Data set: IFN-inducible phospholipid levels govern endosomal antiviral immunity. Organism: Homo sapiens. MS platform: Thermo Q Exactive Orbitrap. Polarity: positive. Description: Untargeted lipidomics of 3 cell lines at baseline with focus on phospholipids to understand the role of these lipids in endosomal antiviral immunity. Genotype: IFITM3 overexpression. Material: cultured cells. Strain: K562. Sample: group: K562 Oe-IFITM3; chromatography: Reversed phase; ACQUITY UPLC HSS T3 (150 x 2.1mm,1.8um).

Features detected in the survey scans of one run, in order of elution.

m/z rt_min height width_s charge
197.1939 8.78 9.9e3 23 -
178.0035 8.78 7.9e3 18 -
279.1229 8.78 7.6e3 9 -
141.1333 8.80 3.8e4 39 -
132.1332 8.80 3.2e4 40 -
303.3047 8.80 2.3e4 5 -
249.2431 8.80 1.4e4 49 -
177.0435 8.80 1.1e4 88 -
200.2010 8.80 9.2e3 132 -
170.1176 8.80 9.1e3 6 -
370.2952 8.80 7.7e3 5 -
136.7099 8.81 7.2e4 5 -
376.2975 8.81 6.8e4 5 1
697.6577 8.81 6.8e4 3 -
455.2801 8.81 5.0e4 5 -
436.3095 8.81 4.4e4 5 1
454.2822 8.81 3.0e4 3 -
445.3013 8.81 3.0e4 5 -
398.3740 8.81 2.4e4 5 -
282.2790 8.81 1.9e4 6 -
135.9417 8.81 1.7e4 3 -
268.2634 8.81 1.4e4 3 -
304.8999 8.81 1.1e4 7 -
439.2839 8.81 9.8e3 3 -
185.2014 8.81 9.1e3 197 -
158.1177 8.81 8.7e3 126 -
341.3052 8.81 8.4e3 9 -
614.9424 8.81 8.4e3 11 -
282.9496 8.81 8.3e3 26 -
419.2764 8.81 7.7e3 9 -
260.1172 8.83 5.3e4 148 -
506.4208 8.83 2.6e4 14 -
520.4363 8.83 2.1e4 21 -
450.9368 8.83 1.9e4 107 -
127.1293 8.83 1.7e4 12 -
418.9890 8.83 1.4e4 62 -
254.2477 8.83 1.3e4 8 -
285.9758 8.83 1.0e4 9 -
265.2164 8.83 8.2e3 20 -
262.9252 8.83 7.9e3 7 -
162.9071 8.83 7.8e3 18 -
441.2976 8.83 6.3e4 15 1
165.9257 8.83 7.9e3 18 -
183.1939 8.86 8.8e3 16 -
199.1694 8.86 7.9e3 14 -
199.0255 8.86 7.5e3 16 -
477.3691 8.86 5.6e4 13 -
241.0360 8.86 4.1e4 104 -
644.9323 8.86 1.2e4 134 -
260.0809 8.86 1.1e4 88 -
263.1706 8.89 1.3e4 81 -
371.1628 8.89 9.4e3 7 -
231.0754 8.89 8.8e3 5 -
186.1684 8.89 7.6e3 8 -
227.1754 8.89 6.9e3 5 -
201.0628 8.92 2.6e4 120 -
235.2502 8.92 2.1e4 18 -
180.9786 8.92 1.8e4 93 -
169.1775 8.92 1.5e4 9 -
265.2757 8.92 1.1e4 19 -
188.1435 8.92 8.7e3 209 -
305.1573 8.92 8.4e3 9 -
263.0665 8.92 7.2e3 9 -
854.5806 8.92 2.4e4 12 1
478.3720 8.92 1.7e4 14 -
216.0910 8.92 1.3e4 18 -
260.0066 8.92 1.2e4 91 -
222.0050 8.94 2.4e4 95 -
859.5306 8.94 1.9e4 5 -
182.0319 8.94 9.5e3 42 -
257.2670 8.94 8.7e3 10 -
399.3260 8.94 8.1e3 11 -
155.1482 8.95 4.0e4 21 -
240.9756 8.95 2.6e4 100 -
140.9958 8.95 2.5e4 124 -
127.1186 8.95 1.4e4 6 -
159.0693 8.95 1.2e4 90 -
140.9915 8.95 1.0e4 67 -
243.0320 8.97 9.1e3 5 -
179.0353 8.97 8.7e3 7 -
211.0126 8.97 8.0e3 7 -
449.3604 8.98 7.6e4 6 1
427.3785 8.98 5.9e4 6 1
281.9522 8.98 3.1e4 109 -
577.5192 8.98 2.8e4 9 1
365.1056 8.98 2.2e4 114 -
469.4254 8.98 2.2e4 9 -
239.9777 8.98 1.7e4 90 -
578.9034 8.98 1.5e4 160 -
395.3117 8.98 1.2e4 19 -
444.4044 8.98 1.2e4 9 -
244.1910 8.98 1.1e4 29 -
259.0969 8.98 1.0e4 11 -
150.1278 8.98 9.4e3 23 -
220.9711 8.98 8.6e3 11 -
152.1072 8.98 8.5e3 23 -
176.1395 8.98 8.5e3 12 -
203.1129 9.00 4.7e4 484 -
488.3949 9.00 3.6e4 4 -
516.9662 9.00 1.5e4 107 -
